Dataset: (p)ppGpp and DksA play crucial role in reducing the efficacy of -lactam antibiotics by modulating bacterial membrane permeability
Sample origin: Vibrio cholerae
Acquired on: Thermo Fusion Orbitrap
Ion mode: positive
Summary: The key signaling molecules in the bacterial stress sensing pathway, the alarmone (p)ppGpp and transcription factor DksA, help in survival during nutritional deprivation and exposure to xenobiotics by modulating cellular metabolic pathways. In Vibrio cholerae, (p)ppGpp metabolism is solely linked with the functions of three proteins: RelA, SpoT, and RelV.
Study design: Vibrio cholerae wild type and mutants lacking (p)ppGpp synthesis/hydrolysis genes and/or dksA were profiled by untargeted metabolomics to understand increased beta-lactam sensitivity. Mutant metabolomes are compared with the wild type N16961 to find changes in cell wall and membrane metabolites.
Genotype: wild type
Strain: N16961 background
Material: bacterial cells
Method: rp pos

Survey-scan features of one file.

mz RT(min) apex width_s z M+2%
141.0910 13.22 2.4e4 29 - -
183.1015 13.22 1.3e4 18 - -
175.0965 13.25 6.0e3 71 - -
165.0910 13.28 2.5e4 20 - -
237.1849 13.28 8.0e3 89 - -
297.2789 13.28 5.6e3 13 - -
331.2844 13.32 5.2e3 11 - -
129.0545 13.35 1.2e4 16 - -
206.0668 13.35 6.0e3 50 - -
221.1172 13.35 5.0e3 18 - -
164.1362 13.38 7.7e3 36 - -
242.2195 13.38 6.4e3 34 - -
215.2005 13.38 6.3e3 25 - -
145.0972 13.38 5.8e3 32 - -
131.1067 13.41 5.6e3 23 - -
136.1049 13.41 5.4e3 18 - -
428.3817 13.41 5.2e3 16 - -
220.1777 13.41 4.9e3 11 - -
218.1832 13.43 6.7e3 14 - -
112.0757 13.43 5.8e3 11 - -
167.0691 13.43 5.3e3 39 - -
138.0550 13.43 4.8e3 18 - -
148.9758 13.46 5.2e4 23 - -
183.1015 13.46 1.4e4 25 - -
174.1277 13.46 7.8e3 21 - -
213.2213 13.46 6.8e3 27 - -
253.1799 13.46 5.7e3 23 - -
140.9401 13.46 4.7e3 14 - -
235.1904 13.49 6.9e3 20 - -
278.2327 13.49 5.8e3 23 - -
136.1202 13.49 5.4e3 16 - -
187.1692 13.52 4.9e3 12 - -
145.0346 13.58 6.1e3 11 - -
122.9739 13.58 5.0e3 11 - -
165.0910 13.61 2.5e4 18 - -
279.2724 13.67 6.4e3 20 - -
161.1172 13.67 6.0e3 11 - -
329.0053 13.67 5.6e3 21 - -
162.9914 13.70 4.9e4 12 - -
165.0910 13.73 2.7e4 7 - -
129.0546 13.73 1.1e4 16 - -
100.0394 13.73 7.1e3 61 - -
225.0429 13.73 5.3e3 20 - -
95.0492 13.73 4.7e3 16 - -
239.2370 13.82 6.8e3 20 - -
206.0668 13.82 4.9e3 12 - -
96.0890 13.85 5.1e3 18 - -
83.0493 13.88 6.4e3 20 - -
